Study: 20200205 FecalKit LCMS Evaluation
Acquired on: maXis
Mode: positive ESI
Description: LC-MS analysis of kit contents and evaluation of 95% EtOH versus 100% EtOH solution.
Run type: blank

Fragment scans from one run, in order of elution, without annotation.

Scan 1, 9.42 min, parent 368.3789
s (>25%):
368.382
m (5-25%):
165.034, 181.061, 208.875, 223.078, 237.091, 281.088, 309.157, 366.173
w (<5%):
164.059, 178.073, 179.049, 183.043, 191.102, 197.109, 198.839, 253.853, 279.101

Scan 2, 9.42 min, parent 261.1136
s (>25%):
261.116
m (5-25%):
205.025, 227.008
w (<5%):
80.920, 90.947, 104.961, 123.018, 132.971, 149.040, 158.982, 172.095, 174.996, 187.016, 189.069, 214.201, 217.952, 218.966, 240.002

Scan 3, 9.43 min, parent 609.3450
s (>25%):
609.342
m (5-25%):
183.045, 607.310, 607.344, 607.381, 607.525
w (<5%):
182.067, 205.028, 219.041, 227.185, 294.205, 304.945, 323.130, 408.938, 439.187, 509.172, 564.481, 570.454

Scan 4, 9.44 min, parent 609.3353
s (>25%):
609.341
m (5-25%):
607.322, 607.518
w (<5%):
123.053, 181.063, 211.076, 249.096, 255.110, 279.118, 295.140, 323.101, 323.134, 451.226, 571.169, 606.369, 606.458, 606.577, 607.369

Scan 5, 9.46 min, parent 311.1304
s (>25%):
181.065, 237.095, 309.114, 309.154, 311.131
m (5-25%):
82.916, 93.040, 95.060, 97.072, 100.046, 121.036, 123.015, 137.031, 142.917, 184.874, 193.066, 251.115, 253.088

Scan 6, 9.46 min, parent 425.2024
s (>25%):
123.015, 163.052, 165.075, 179.082, 181.065, 183.042, 197.065, 222.106, 251.108, 263.109, 293.119, 309.150, 364.187, 367.158, 389.174, 423.150, 423.191
m (5-25%):
240.956

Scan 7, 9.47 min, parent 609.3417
s (>25%):
609.339
m (5-25%):
123.017, 265.087, 607.316, 607.372
w (<5%):
148.962, 193.062, 207.083, 237.099, 273.097, 283.039, 307.145, 321.191, 351.169, 395.159, 467.562, 551.256, 607.245

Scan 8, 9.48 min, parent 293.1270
s (>25%):
90.949, 123.014, 158.943, 179.047, 193.063, 195.082, 235.117, 237.094, 291.145, 291.185, 293.123
m (5-25%):
112.915, 132.961, 133.076, 152.088, 205.108, 209.060, 291.111

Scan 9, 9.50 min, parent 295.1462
s (>25%):
90.946, 97.036, 104.963, 110.972, 121.056, 124.061, 131.007, 177.070, 181.141, 195.088, 209.049, 235.114, 237.094, 254.267, 255.092, 293.122, 293.158, 293.191

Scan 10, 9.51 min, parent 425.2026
s (>25%):
423.201, 423.227, 425.207
m (5-25%):
82.914, 123.015, 163.050, 193.105, 195.077, 197.061, 223.076, 235.114, 237.092, 239.073, 295.138, 297.117, 356.016, 365.175, 406.260

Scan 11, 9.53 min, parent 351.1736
s (>25%):
349.170, 351.169
m (5-25%):
103.009, 123.019, 138.039, 163.051, 191.008, 193.068, 200.845, 216.902, 235.120, 265.129, 291.148, 292.154, 293.122, 311.115, 333.165, 349.242

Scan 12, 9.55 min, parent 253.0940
s (>25%):
80.916, 83.019, 97.070, 123.015, 137.031, 139.016, 139.085, 149.030, 152.126, 174.083, 183.038, 184.879, 184.957, 195.086, 196.858, 212.110, 213.227, 251.113

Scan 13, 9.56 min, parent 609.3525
s (>25%):
95.056, 155.054, 169.060, 181.063, 193.058, 235.113, 245.102, 247.155, 306.795, 325.163, 327.047, 335.172, 367.162, 385.178, 606.571, 607.247, 607.295, 607.402

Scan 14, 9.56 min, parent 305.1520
s (>25%):
80.914, 95.019, 107.944, 123.015, 138.884, 169.060, 193.062, 214.179, 223.117, 231.180, 237.098, 243.052, 246.057, 269.008, 283.159, 303.069, 303.103, 303.150

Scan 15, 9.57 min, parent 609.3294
s (>25%):
123.017, 193.068, 197.057, 223.055, 249.096, 295.148, 323.138, 607.318, 607.374
m (5-25%):
97.036, 118.016, 165.060, 317.988, 353.122, 365.121, 439.216, 551.293, 607.516

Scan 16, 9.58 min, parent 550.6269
s (>25%):
550.625
m (5-25%):
298.335
w (<5%):
193.064, 195.086, 205.110, 221.097, 230.973, 249.065, 281.090, 286.227, 287.111, 296.317, 299.346, 307.135, 312.326, 437.182, 524.800, 547.395

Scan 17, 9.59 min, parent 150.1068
s (>25%):
150.105
m (5-25%):
122.073
w (<5%):
82.912, 107.046, 108.876, 133.942

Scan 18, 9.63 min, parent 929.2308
s (>25%):
357.056, 926.714, 929.234
m (5-25%):
153.037, 177.067, 193.065, 209.061, 234.964, 329.172, 371.090, 372.095, 397.216, 431.077, 497.280, 668.286, 925.856, 926.793, 927.691

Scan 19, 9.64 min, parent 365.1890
s (>25%):
181.065, 221.063, 223.076, 363.171, 363.205, 365.186
m (5-25%):
82.915, 123.017, 158.942, 198.976, 212.999, 221.092, 238.093, 240.984, 267.070, 281.118, 307.142, 363.237

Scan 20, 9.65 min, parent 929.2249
s (>25%):
929.228
m (5-25%):
147.041, 181.061, 224.071, 247.082, 255.105, 281.040, 297.082, 299.046, 355.050, 372.089, 399.135, 543.112, 595.345, 697.921, 792.980, 925.873, 926.265

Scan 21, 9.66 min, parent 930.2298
s (>25%):
930.229
m (5-25%):
191.085, 217.022, 217.062, 223.046, 225.027, 274.046, 283.035, 343.012, 355.062, 356.057, 357.060, 371.098, 431.078, 446.106, 459.252, 485.270, 707.169

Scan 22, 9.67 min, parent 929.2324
s (>25%):
929.232
m (5-25%):
207.015, 223.049, 266.985, 281.039, 355.059, 356.064, 357.061, 371.092, 372.092, 445.117, 926.278
w (<5%):
225.031, 298.072, 373.081, 429.088, 925.279, 927.280

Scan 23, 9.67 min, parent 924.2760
s (>25%):
223.047, 225.026, 266.987, 281.040, 299.051, 341.005, 355.063, 356.058, 357.058, 359.020, 371.091, 373.097, 429.078
m (5-25%):
221.066, 227.012, 282.041, 284.995, 445.123

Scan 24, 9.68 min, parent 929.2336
s (>25%):
929.231
m (5-25%):
223.047, 281.037, 355.063, 356.058, 371.099, 372.097, 373.091, 429.079, 447.115, 926.281
w (<5%):
225.036, 285.000, 300.048, 301.047, 357.056, 446.101, 504.099

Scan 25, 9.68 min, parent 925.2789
s (>25%):
266.987, 299.046, 300.049, 341.009, 355.063, 356.060, 357.059, 359.023, 371.092, 372.097, 373.080, 429.081, 430.097, 445.116, 446.118
m (5-25%):
225.024, 283.036, 520.127

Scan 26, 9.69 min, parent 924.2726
s (>25%):
184.870, 237.100, 266.984, 279.083, 299.055, 341.004, 355.060, 357.050, 358.070, 359.018, 371.095, 372.093, 429.083, 430.077, 445.112, 446.111, 511.222, 921.859

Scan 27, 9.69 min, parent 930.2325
s (>25%):
930.223
m (5-25%):
111.054, 195.083, 207.009, 207.125, 209.187, 266.983, 269.144, 271.058, 312.855, 341.010, 356.060, 357.057, 371.093, 445.114, 488.477, 609.308, 926.867

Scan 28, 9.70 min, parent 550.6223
s (>25%):
550.627
m (5-25%):
298.336
w (<5%):
123.016, 135.057, 137.105, 179.092, 191.007, 207.079, 296.324, 299.338, 300.344, 323.187, 387.281, 445.300, 468.943, 547.380, 548.292, 548.605

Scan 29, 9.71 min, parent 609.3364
s (>25%):
609.343
m (5-25%):
607.322
w (<5%):
82.982, 140.968, 165.071, 211.038, 211.077, 216.907, 219.007, 235.080, 253.092, 266.886, 294.172, 325.105, 394.947, 423.238, 553.257, 607.195

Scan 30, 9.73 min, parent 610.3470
s (>25%):
610.341
m (5-25%):
123.019, 181.068, 193.064, 211.077, 309.157, 311.132, 349.189, 360.976, 442.187, 443.218, 496.392, 592.821, 607.312, 607.380, 607.457, 608.059, 608.331

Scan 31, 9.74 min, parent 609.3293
s (>25%):
123.018, 125.066, 181.063, 193.063, 209.060, 211.080, 222.100, 277.166, 297.120, 323.134, 349.153, 379.165, 421.199, 430.048, 479.307, 607.284, 607.312, 607.447

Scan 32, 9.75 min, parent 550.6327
s (>25%):
550.627
m (5-25%):
298.336
w (<5%):
123.012, 179.087, 192.008, 209.059, 221.077, 239.075, 251.108, 264.138, 291.064, 299.334, 447.293, 547.284, 547.316, 547.360, 548.319, 548.516

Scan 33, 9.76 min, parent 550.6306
s (>25%):
550.628
m (5-25%):
298.335
w (<5%):
93.000, 123.016, 194.071, 231.081, 247.118, 251.122, 277.051, 293.127, 296.322, 299.335, 433.917, 482.252, 507.387, 547.273, 547.326, 548.279

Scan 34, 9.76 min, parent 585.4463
s (>25%):
583.307, 585.447
m (5-25%):
132.963, 172.991, 184.969, 210.059, 219.124, 222.106, 262.026, 287.111, 321.028, 343.213, 417.092, 522.965, 525.341, 582.486, 583.268, 583.487

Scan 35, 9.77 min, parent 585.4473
s (>25%):
585.452
m (5-25%):
80.916, 165.061, 171.019, 181.063, 193.066, 195.081, 216.903, 267.106, 273.089, 311.129, 427.223, 455.254, 461.380, 548.965, 583.301, 583.429, 583.518

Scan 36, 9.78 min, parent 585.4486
s (>25%):
585.445
m (5-25%):
80.915, 123.017, 297.155, 383.168, 483.211, 529.376, 582.334, 583.245, 583.292, 583.333, 583.469
w (<5%):
89.027, 97.037, 118.941, 212.084, 223.919, 251.109

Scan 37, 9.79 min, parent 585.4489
s (>25%):
585.447
m (5-25%):
123.013, 124.994, 181.091, 197.058, 211.075, 216.902, 230.067, 243.914, 303.120, 337.145, 421.010, 452.184, 543.180, 583.232, 583.274, 583.310, 583.355

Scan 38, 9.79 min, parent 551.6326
s (>25%):
551.631
m (5-25%):
298.334
w (<5%):
123.017, 207.047, 223.111, 233.095, 261.058, 296.325, 299.335, 323.131, 335.211, 350.938, 493.230, 548.610, 549.236, 549.330, 549.378, 549.467

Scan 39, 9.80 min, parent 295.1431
s (>25%):
90.946, 295.140
m (5-25%):
123.020, 125.108, 158.943, 179.046, 195.081, 221.096, 226.939, 227.112, 235.078, 235.119, 237.097, 238.095, 247.159, 249.150, 254.265, 259.124

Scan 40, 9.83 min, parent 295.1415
s (>25%):
90.947, 295.139
m (5-25%):
95.017, 123.014, 123.060, 153.072, 158.943, 179.088, 193.063, 195.078, 198.103, 223.075, 226.934, 236.109, 236.964, 237.092, 293.127, 293.166

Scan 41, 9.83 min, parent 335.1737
s (>25%):
333.150, 335.174
m (5-25%):
80.918, 148.960, 162.972, 194.066, 205.080, 219.053, 219.082, 221.102, 236.053, 249.135, 251.106, 267.106, 275.146, 277.134, 333.111, 333.273

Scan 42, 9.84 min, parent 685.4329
s (>25%):
685.438
m (5-25%):
107.967, 132.961, 136.983, 165.028, 166.077, 177.067, 218.899, 235.109, 253.088, 313.151, 337.150, 379.214, 427.222, 587.486, 683.374, 683.438, 683.549

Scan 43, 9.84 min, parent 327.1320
s (>25%):
90.946, 133.001, 150.017, 158.944, 190.951, 191.012, 255.108, 281.111, 309.223, 325.118, 325.150
m (5-25%):
95.019, 123.016, 221.098, 222.099, 252.215, 268.119, 269.156

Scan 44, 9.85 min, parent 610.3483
s (>25%):
610.344
m (5-25%):
137.037, 179.044, 184.865, 266.986, 293.129, 295.092, 323.119, 326.957, 451.287, 607.307, 607.384, 608.319
w (<5%):
82.914, 175.012, 181.061, 185.189, 477.284

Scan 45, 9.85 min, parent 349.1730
s (>25%):
349.175
m (5-25%):
101.032, 123.015, 137.033, 191.055, 212.992, 216.905, 221.094, 239.072, 261.128, 262.237, 270.039, 291.086, 291.140, 293.117, 331.135, 347.142, 347.247

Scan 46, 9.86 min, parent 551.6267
s (>25%):
551.630
m (5-25%):
298.334, 299.340
w (<5%):
121.037, 137.033, 181.077, 193.066, 203.085, 253.092, 295.132, 296.317, 493.280, 494.101, 548.272, 548.375, 549.280, 549.351, 549.418

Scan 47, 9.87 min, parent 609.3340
s (>25%):
609.341
m (5-25%):
607.306
w (<5%):
80.918, 90.947, 137.030, 172.999, 191.040, 239.011, 239.068, 247.151, 297.058, 309.115, 323.146, 355.067, 371.164, 547.297, 606.454, 607.420

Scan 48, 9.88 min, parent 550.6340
s (>25%):
550.628
m (5-25%):
298.336
w (<5%):
80.916, 123.017, 195.045, 197.061, 237.096, 287.067, 296.321, 299.336, 307.134, 317.091, 407.165, 481.252, 483.255, 535.352, 547.303, 548.615

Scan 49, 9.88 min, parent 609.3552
s (>25%):
90.947, 123.016, 209.062, 220.086, 239.109, 245.119, 293.160, 295.142, 313.118, 347.136, 553.318, 568.975, 606.315, 606.443, 607.196, 607.277, 607.324, 607.389

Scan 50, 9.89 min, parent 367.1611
s (>25%):
237.093, 365.127, 365.189, 367.164
m (5-25%):
80.915, 103.010, 123.014, 124.994, 179.086, 183.047, 209.060, 219.085, 219.115, 221.100, 225.054, 262.173, 305.160, 324.134

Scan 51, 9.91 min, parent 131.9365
s (>25%):
121.941, 131.936
m (5-25%):
103.928
w (<5%):
79.966

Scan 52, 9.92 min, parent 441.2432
s (>25%):
107.940, 121.037, 183.043, 193.065, 209.058, 439.223, 441.238
m (5-25%):
79.993, 124.018, 177.066, 181.064, 211.078, 223.117, 226.939, 263.112, 270.966, 309.161, 351.165

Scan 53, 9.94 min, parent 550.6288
s (>25%):
550.628
m (5-25%):
298.334
w (<5%):
157.058, 161.070, 165.036, 207.088, 221.102, 256.929, 265.123, 298.292, 299.338, 306.166, 317.204, 385.253, 393.254, 396.172, 409.211, 548.618

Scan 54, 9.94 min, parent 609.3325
s (>25%):
609.339
m (5-25%):
607.316
w (<5%):
80.915, 207.048, 216.899, 237.097, 247.136, 279.068, 295.142, 307.138, 309.288, 316.972, 322.154, 359.082, 372.192, 376.202, 567.409, 607.397

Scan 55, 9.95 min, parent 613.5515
s (>25%):
123.019, 181.064, 610.345, 611.345, 613.551
m (5-25%):
90.946, 197.060, 233.104, 251.115, 267.101, 271.097, 325.132, 326.152, 353.109, 353.185, 443.185, 611.296, 611.591

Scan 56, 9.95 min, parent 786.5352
s (>25%):
122.071, 124.062, 663.454
m (5-25%):
123.014, 137.036, 297.099, 379.144, 383.133, 459.226, 495.265, 496.263, 703.597, 739.280, 783.487, 783.660, 783.731, 784.456, 784.644

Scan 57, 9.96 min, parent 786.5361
s (>25%):
122.071, 124.061, 663.465
m (5-25%):
125.059, 270.938, 293.125, 309.169, 335.171, 337.155, 437.185, 438.217, 439.207, 495.268, 607.397, 664.479, 783.459, 783.693, 786.527

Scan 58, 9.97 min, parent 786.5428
s (>25%):
122.070, 124.062, 663.455
m (5-25%):
123.074, 125.064, 239.107, 255.109, 383.135, 385.164, 439.195, 455.159, 495.264, 551.325, 607.372, 607.419, 608.390, 664.473, 783.655

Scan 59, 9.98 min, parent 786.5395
s (>25%):
122.071, 124.062, 663.455
m (5-25%):
123.016, 123.075, 325.161, 327.070, 383.135, 483.248, 495.265, 607.385, 664.461, 665.462, 783.397, 783.660, 783.747, 786.540
w (<5%):
700.992

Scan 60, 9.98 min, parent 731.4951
s (>25%):
686.437, 687.443
m (5-25%):
123.019, 181.063, 195.081, 205.030, 292.195, 293.147, 296.143, 369.173, 425.208, 604.966, 688.466, 689.439, 728.411, 728.462, 729.371, 731.498

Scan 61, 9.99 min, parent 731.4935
s (>25%):
686.441, 687.441, 688.444
m (5-25%):
731.501
w (<5%):
217.093, 218.897, 231.048, 309.157, 316.965, 325.200, 438.660

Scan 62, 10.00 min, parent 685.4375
s (>25%):
685.437

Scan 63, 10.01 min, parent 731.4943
s (>25%):
686.439, 687.443
m (5-25%):
685.440, 688.451, 731.494
w (<5%):
123.016, 729.648

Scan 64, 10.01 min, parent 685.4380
s (>25%):
685.438
w (<5%):
685.334

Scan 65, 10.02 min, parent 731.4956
s (>25%):
686.444, 687.444
m (5-25%):
688.449, 731.494
w (<5%):
689.450

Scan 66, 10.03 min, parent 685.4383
s (>25%):
685.439

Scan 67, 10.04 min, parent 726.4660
s (>25%):
685.437, 686.442
m (5-25%):
687.445

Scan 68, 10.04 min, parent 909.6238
s (>25%):
124.061, 247.149
m (5-25%):
125.067, 181.065, 206.121, 248.155, 685.439
w (<5%):
219.041, 247.080, 295.141, 905.609, 907.004

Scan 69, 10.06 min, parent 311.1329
s (>25%):
181.063, 309.119, 309.158, 311.134
m (5-25%):
90.947, 97.072, 111.052, 123.017, 137.035, 155.050, 163.051, 164.061, 184.866, 237.060, 237.096, 251.115, 252.116, 309.189

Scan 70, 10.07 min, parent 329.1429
s (>25%):
327.166, 329.147
m (5-25%):
90.946, 107.939, 132.963, 158.940, 183.044, 190.885, 190.966, 197.061, 198.982, 199.058, 213.025, 215.114, 253.089, 256.112, 327.140, 327.373

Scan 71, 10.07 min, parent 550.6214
s (>25%):
550.627
m (5-25%):
298.334
w (<5%):
78.944, 158.941, 178.076, 179.085, 181.065, 184.959, 210.063, 235.113, 249.094, 262.135, 265.089, 296.324, 299.334, 363.170, 379.169, 413.211

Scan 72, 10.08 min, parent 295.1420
s (>25%):
237.095, 293.121, 295.142
m (5-25%):
90.946, 107.940, 115.939, 121.047, 123.016, 131.046, 137.033, 158.939, 177.069, 179.051, 181.056, 195.080, 226.935, 235.118, 293.161

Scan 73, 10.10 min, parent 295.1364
s (>25%):
90.947, 123.018, 158.942, 195.082, 226.934, 237.095, 293.126, 293.161
m (5-25%):
83.054, 164.022, 168.965, 207.116, 223.117, 234.064, 235.077, 238.101, 249.148, 261.005

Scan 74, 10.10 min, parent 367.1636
s (>25%):
123.015, 137.035, 237.097, 309.154, 365.146, 365.183, 365.229, 367.166
m (5-25%):
80.917, 82.916, 177.065, 179.084, 181.061, 235.125, 263.109, 293.126, 305.162, 329.159
